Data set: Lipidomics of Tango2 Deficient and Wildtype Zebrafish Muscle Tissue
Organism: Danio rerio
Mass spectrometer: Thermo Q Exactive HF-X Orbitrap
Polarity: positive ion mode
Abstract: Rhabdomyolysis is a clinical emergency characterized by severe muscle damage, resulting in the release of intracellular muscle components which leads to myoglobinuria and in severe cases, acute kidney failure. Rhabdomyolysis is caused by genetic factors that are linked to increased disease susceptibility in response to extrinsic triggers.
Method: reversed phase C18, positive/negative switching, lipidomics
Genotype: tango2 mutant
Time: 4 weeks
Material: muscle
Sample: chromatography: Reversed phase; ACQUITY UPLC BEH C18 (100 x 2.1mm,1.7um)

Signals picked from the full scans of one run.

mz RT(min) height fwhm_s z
473.318 6.64 1.5e6 11 -
312.326 6.64 1.4e6 23 -
449.802 6.64 1.3e6 21 2
1016.688 6.64 1.0e6 24 -
340.321 6.67 1.3e7 11 1
860.668 6.67 4.7e6 14 1
283.263 6.67 4.5e6 11 1
366.337 6.67 1.1e6 10 -
663.417 6.69 1.4e6 16 -
505.462 6.69 1.2e6 44 1
816.641 6.74 3.7e6 14 1
816.584 6.74 1.5e6 29 1
505.342 6.74 1.0e6 11 -
1006.769 6.76 9.9e5 21 1
774.507 6.78 8.0e6 13 1
637.306 6.78 4.6e6 6 -
503.887 6.78 1.1e6 21 2
772.615 6.83 3.2e6 16 1
838.598 6.83 1.0e6 20 1
728.588 6.91 2.7e6 13 1
1246.533 6.98 4.5e6 13 1
616.480 6.98 1.2e6 31 1
441.298 7.00 2.9e6 33 -
684.563 7.00 2.0e6 13 1
621.434 7.00 1.2e6 26 1
1030.705 7.03 1.8e6 24 -
838.558 7.03 1.0e6 17 1
826.596 7.05 6.6e6 17 1
750.507 7.05 5.3e6 13 1
437.436 7.05 1.8e6 16 1
327.253 7.07 6.5e6 12 1
493.350 7.07 2.7e6 12 1
488.395 7.07 2.4e6 12 1
1031.708 7.10 1.2e6 23 -
354.410 7.10 1.0e6 13 -
852.612 7.12 9.6e6 16 1
640.536 7.12 1.7e6 13 1
724.492 7.15 1.3e6 27 1
800.524 7.22 1.4e7 11 1
596.509 7.22 1.0e6 11 1
489.467 7.24 1.6e6 28 -
1245.829 7.27 1.2e6 17 -
507.478 7.27 1.1e6 15 1
830.599 7.29 3.5e6 18 -
489.429 7.29 3.1e6 8 1
473.455 7.29 2.5e6 7 1
784.551 7.29 2.4e6 8 1
419.316 7.29 2.2e6 41 1
571.413 7.29 1.9e6 18 -
886.618 7.29 1.6e6 12 1
700.492 7.29 1.1e6 22 -
860.602 7.29 1.0e6 11 -
385.274 7.31 1.0e7 8 1
564.397 7.31 7.1e6 21 -
412.306 7.31 2.9e6 13 2
867.518 7.31 2.7e6 7 1
884.545 7.31 2.5e6 7 1
889.500 7.31 1.6e6 8 1
1770.718 7.31 1.4e6 8 1
838.598 7.31 1.2e6 11 1
565.404 7.33 2.3e7 17 -
643.529 7.33 1.3e6 14 1
788.522 7.33 1.3e6 12 1
312.253 7.33 1.1e6 8 -
669.546 7.33 1.0e6 11 -
810.565 7.36 3.4e6 11 1
831.603 7.36 2.0e6 20 1
782.532 7.36 1.7e6 12 1
1244.826 7.36 1.6e6 18 -
637.306 7.38 3.7e6 18 1
451.376 7.38 1.6e6 11 -
663.418 7.38 1.3e6 18 1
697.658 7.38 1.1e6 7 -
303.305 7.40 2.3e7 11 1
360.324 7.40 2.3e7 8 1
282.279 7.40 1.0e7 12 1
566.408 7.40 9.9e6 15 1
268.264 7.40 8.6e6 14 1
226.217 7.40 4.9e6 10 -
798.505 7.40 4.4e6 12 1
435.403 7.40 4.4e6 10 1
1608.816 7.40 3.3e6 10 1
385.377 7.40 3.1e6 11 1
680.684 7.40 3.1e6 10 -
1296.749 7.40 2.2e6 10 1
218.899 7.40 2.2e6 14 -
1019.020 7.40 1.9e6 6 1
320.331 7.40 1.7e6 11 -
708.497 7.40 1.6e6 11 1
218.905 7.40 1.5e6 12 -
265.253 7.40 1.3e6 10 -
678.534 7.40 1.3e6 10 -
247.242 7.40 1.3e6 8 -
501.134 7.40 1.1e6 17 3
605.552 7.40 1.1e6 21 -
485.160 7.40 1.0e6 11 -
251.237 7.40 1.0e6 10 -
488.395 7.40 1.0e6 11 -
422.294 7.40 1.0e6 11 -
296.295 7.43 7.4e6 11 1
254.248 7.43 6.3e6 11 1
312.326 7.43 4.6e6 12 1
212.201 7.43 4.4e6 11 1
296.331 7.43 3.3e6 10 -
1246.534 7.43 3.0e6 14 1
587.387 7.43 2.6e6 15 1
363.268 7.43 2.0e6 15 -
559.471 7.43 1.6e6 7 -
547.394 7.43 1.2e6 14 -
682.598 7.43 1.2e6 152 -
279.269 7.43 1.1e6 10 -
606.450 7.43 1.1e6 11 -
625.410 7.45 1.0e7 10 1
642.437 7.45 3.8e6 10 1
595.473 7.45 3.0e6 12 1
999.378 7.45 1.6e6 14 -
1044.721 7.47 2.0e6 22 1
580.434 7.47 1.7e6 8 -
630.495 7.47 1.4e6 21 1
981.399 7.50 4.4e6 15 1
1018.467 7.50 2.0e6 15 1
965.425 7.50 1.4e6 13 1
1271.481 7.50 1.0e6 14 -
751.620 7.52 6.4e6 10 1
764.523 7.52 5.9e6 13 -
997.373 7.52 4.0e6 15 1
1293.458 7.52 2.0e6 16 1
1309.438 7.52 1.3e6 11 1
1330.535 7.52 1.2e6 15 1
1032.470 7.52 1.2e6 16 1
376.314 7.52 1.2e6 8 2
1344.532 7.52 1.1e6 10 1
1017.470 7.52 1.0e6 18 -
623.387 7.61 7.2e6 11 1
326.342 7.61 3.8e6 11 1
848.521 7.61 1.9e6 11 1
567.324 7.61 1.7e6 11 1
645.369 7.61 1.0e6 10 -
734.476 7.66 2.1e6 10 1
738.508 7.68 1.8e6 25 1
593.458 7.68 1.5e6 10 1
553.895 7.71 5.1e6 11 2
651.382 7.71 2.6e6 10 1
554.442 7.71 1.7e6 10 1
1500.627 7.73 3.8e6 11 1
1106.783 7.73 3.8e6 13 1
806.533 7.73 3.3e6 10 1
530.376 7.73 2.1e6 11 1
368.235 7.73 1.9e6 8 1
810.543 7.75 3.4e6 10 1
814.538 7.75 3.1e6 11 1
892.585 7.75 1.1e6 10 1
844.614 7.75 1.0e6 21 1
768.555 7.75 1.0e6 16 1
751.621 7.78 4.5e6 10 1
647.512 7.78 1.6e6 10 1
876.557 7.78 1.2e6 10 1
824.521 7.80 6.1e6 11 1
808.547 7.80 2.3e6 11 -
501.391 7.80 1.3e6 9 -
784.492 7.85 2.2e6 11 1
621.488 7.85 1.2e6 13 1
587.502 7.85 1.1e6 36 -
726.507 7.87 8.9e6 17 1
714.507 7.87 1.6e6 25 1
366.373 7.87 1.4e6 10 -
844.550 7.87 1.3e6 14 1
643.473 7.87 1.0e6 13 1
1021.423 7.87 1.0e6 10 2
396.457 7.90 1.4e6 11 -
843.473 7.94 1.2e6 10 1
816.496 7.96 4.2e6 8 1
1556.073 7.96 2.3e6 6 1
840.552 7.96 2.1e6 11 1
387.290 7.96 1.3e6 11 -
500.314 7.96 9.9e5 8 -
800.521 7.99 2.1e7 8 1
874.537 7.99 1.4e7 8 1
784.547 7.99 8.6e6 10 1
858.563 7.99 5.0e6 8 1
868.585 7.99 2.8e6 8 1
890.509 7.99 2.7e6 8 1
1630.086 7.99 2.0e6 7 1
774.506 7.99 1.8e6 11 1
218.901 7.99 1.8e6 12 -
741.448 7.99 1.7e6 8 1
385.274 7.99 1.5e6 10 -
649.430 8.01 6.0e6 10 -
687.413 8.01 5.9e6 8 1
609.371 8.01 3.7e6 10 1
723.486 8.01 2.5e6 11 1
725.464 8.01 2.0e6 12 -
715.409 8.01 1.6e6 11 1
553.308 8.01 1.3e6 7 -
479.235 8.01 1.3e6 6 -
547.509 8.01 1.2e6 44 1
724.505 8.01 1.0e6 8 -
815.464 8.01 1.0e6 6 -
693.427 8.03 2.7e6 12 1
820.548 8.03 2.6e6 10 1
738.485 8.03 1.2e6 6 -
766.555 8.03 1.2e6 12 -
625.366 8.06 1.3e7 11 1
703.413 8.06 7.7e6 10 1
760.492 8.06 6.5e6 10 1
739.481 8.06 5.7e6 10 1
719.384 8.06 5.3e6 11 1
698.454 8.06 4.4e6 10 1
619.473 8.06 3.6e6 10 1
569.303 8.06 3.4e6 10 1
754.482 8.06 2.4e6 10 1
481.214 8.06 1.8e6 16 1
513.241 8.06 1.4e6 10 -
854.623 8.06 1.0e6 11 -
702.508 8.08 4.1e6 19 1
259.105 8.08 1.0e6 57 -
832.549 8.10 1.2e7 11 1
639.583 8.10 4.5e6 21 -
898.597 8.10 3.1e6 11 1
657.594 8.10 2.7e6 26 1
695.986 8.10 1.4e6 8 -
517.903 8.10 1.2e6 5 -
1034.798 8.10 1.1e6 11 -
537.312 8.10 1.1e6 36 -
340.358 8.12 5.9e6 10 1
311.294 8.12 4.4e6 10 -
837.621 8.12 2.9e6 10 1
844.586 8.12 1.3e6 26 1
619.613 8.12 1.3e6 15 -
609.335 8.12 1.2e6 5 -
368.352 8.15 1.2e7 10 1
665.397 8.15 3.4e6 8 1
765.525 8.15 2.4e6 19 -
671.385 8.15 2.3e6 11 1
537.277 8.17 4.3e6 12 1
791.461 8.17 1.9e6 9 1
1501.631 8.17 1.8e6 12 1
637.625 8.17 1.4e6 15 -
1607.089 8.17 1.3e6 7 -
687.358 8.17 1.1e6 8 -
834.561 8.19 9.0e6 11 1
593.340 8.19 8.4e6 11 1
866.512 8.19 5.3e6 9 1
670.413 8.19 1.6e6 13 1
598.491 8.19 1.3e6 19 -
1563.531 8.19 1.2e6 11 1
645.367 8.19 1.0e6 8 -
736.491 8.21 9.1e6 9 -
591.360 8.21 6.9e6 12 1
595.473 8.21 6.8e6 9 1
717.426 8.21 6.6e6 11 1
677.432 8.21 5.2e6 9 1
1656.102 8.21 2.7e6 8 1
535.297 8.21 2.7e6 12 -
621.370 8.21 2.7e6 9 1
565.308 8.21 1.4e6 9 -
1584.630 8.21 1.4e6 22 -
479.235 8.21 1.3e6 7 -
633.407 8.21 1.3e6 8 1
758.474 8.21 9.9e5 9 -
664.421 8.21 9.9e5 20 -
669.488 8.24 1.6e7 9 1
733.400 8.24 5.9e6 13 1
978.761 8.24 4.0e6 13 1
832.490 8.24 3.2e6 9 1
796.563 8.24 2.6e6 11 1
512.468 8.24 2.3e6 9 1
736.528 8.26 7.9e6 9 1
429.373 8.26 5.8e6 11 1
1874.502 8.26 1.2e6 12 -
794.548 8.26 1.1e6 15 -
648.507 8.26 9.9e5 9 -
808.549 8.28 1.5e7 11 1
726.507 8.28 1.2e7 12 1
639.381 8.28 1.2e7 9 1
712.470 8.28 6.9e6 11 1
755.498 8.28 5.2e6 9 1
812.581 8.28 5.0e6 11 1
753.496 8.28 4.2e6 9 1
479.482 8.28 3.9e6 9 1
583.319 8.28 3.0e6 9 1
605.418 8.28 3.0e6 9 1
1251.468 8.28 3.0e6 19 1
1235.491 8.28 2.6e6 17 1
774.506 8.28 2.4e6 13 1
1272.565 8.28 2.4e6 12 1
768.497 8.28 2.4e6 12 1
335.258 8.28 1.8e6 11 -
671.561 8.28 1.7e6 12 -
786.546 8.28 1.5e6 7 -
466.535 8.28 1.5e6 11 -
583.436 8.28 1.5e6 7 -
327.078 8.28 1.3e6 31 -
584.422 8.28 1.2e6 7 -
769.547 8.28 1.2e6 9 -
1271.563 8.28 1.1e6 20 -
811.562 8.28 1.1e6 19 -
1286.565 8.28 1.0e6 12 -
1585.631 8.28 9.9e5 16 -
1754.720 8.30 1.8e6 23 1
600.463 8.30 1.6e6 11 -
807.511 8.30 1.0e6 8 -
623.386 8.35 1.3e7 17 1
866.570 8.35 1.1e7 8 1
881.518 8.35 1.0e7 42 -
701.430 8.35 9.1e6 11 1
739.507 8.35 7.6e6 8 -
737.499 8.35 6.4e6 16 1
717.403 8.35 5.5e6 7 1
567.324 8.35 5.0e6 9 1
696.475 8.35 4.7e6 9 1
511.261 8.35 2.4e6 9 -
396.420 8.35 2.3e6 11 -
661.528 8.35 2.2e6 8 -
551.330 8.35 2.1e6 12 -
788.559 8.35 2.1e6 9 -
685.457 8.35 1.9e6 8 1
493.251 8.35 1.9e6 9 -
723.487 8.35 1.8e6 8 -
1148.972 8.35 1.6e6 19 2
495.266 8.35 1.4e6 13 -
439.203 8.35 1.3e6 7 -
798.564 8.35 1.2e6 27 -
886.521 8.35 1.2e6 16 -
886.377 8.35 1.1e6 15 -
358.310 8.35 1.1e6 20 -
846.565 8.37 2.2e7 9 1
740.523 8.37 1.9e7 21 1
414.431 8.37 3.0e6 9 1
668.371 8.37 2.9e6 8 -
796.550 8.37 2.3e6 9 -
607.391 8.37 2.2e6 11 1
1706.117 8.37 2.1e6 7 1
710.455 8.37 1.7e6 5 -
1087.487 8.37 1.6e6 9 -
1134.314 8.37 1.4e6 156 -
1727.465 8.37 1.3e6 81 -
683.443 8.37 1.2e6 8 -
857.453 8.37 1.0e6 7 -
884.578 8.39 2.3e7 9 1
916.527 8.39 1.6e7 8 1
1756.133 8.39 1.3e7 7 1
605.376 8.39 8.1e6 9 1
841.477 8.39 4.1e6 8 -
218.898 8.39 3.9e6 20 -
549.313 8.39 3.5e6 9 -
1799.486 8.39 2.7e6 203 1
1606.090 8.39 2.1e6 5 1
531.514 8.39 1.7e6 12 -
1253.472 8.39 1.5e6 13 -
637.625 8.39 1.4e6 23 -
280.097 8.39 1.1e6 66 -
901.608 8.39 1.1e6 9 -
639.583 8.42 4.3e6 27 1
1682.119 8.42 2.9e6 5 1
1871.507 8.42 2.7e6 142 -
1732.136 8.42 2.6e6 7 1
1632.100 8.42 1.5e6 9 1
734.531 8.42 1.5e6 16 -
985.531 8.42 1.4e6 8 -
273.121 8.42 1.3e6 35 -
1653.447 8.42 1.2e6 49 -
549.524 8.42 1.2e6 17 -
750.504 8.44 3.0e6 11 1
447.346 8.44 1.0e6 12 -
475.298 8.44 9.9e5 8 -
880.514 8.46 1.8e7 34 -
645.488 8.46 1.4e7 9 1
850.576 8.46 3.8e6 7 1
808.489 8.46 2.7e6 9 1
902.496 8.46 2.4e6 27 1
531.475 8.46 1.7e6 9 -
712.528 8.46 1.4e6 9 -
1660.127 8.46 1.1e6 7 -
619.614 8.46 1.1e6 19 -
332.331 8.46 1.1e6 30 -
703.510 8.48 1.9e6 24 -
251.047 8.48 1.9e6 31 -
658.596 8.48 1.3e6 32 -
521.381 8.48 1.0e6 20 -
760.546 8.51 4.7e6 12 -
810.562 8.53 1.4e7 9 1
776.520 8.53 1.1e7 13 1
703.409 8.53 6.2e6 8 1
1608.103 8.53 5.3e6 8 1
808.564 8.53 4.4e6 7 -
719.383 8.53 3.8e6 8 1
739.479 8.53 3.6e6 8 1
843.514 8.53 3.6e6 7 -
767.461 8.53 3.1e6 9 1
792.493 8.53 2.4e6 16 -
671.384 8.53 1.7e6 5 -
1946.527 8.53 1.2e6 23 -
1611.115 8.53 1.0e6 5 -
822.564 8.55 1.4e7 15 1
591.360 8.55 1.1e7 9 1
663.418 8.55 8.5e6 8 1
653.442 8.55 8.0e6 7 1
695.412 8.55 5.9e6 5 -
535.297 8.55 5.7e6 9 1
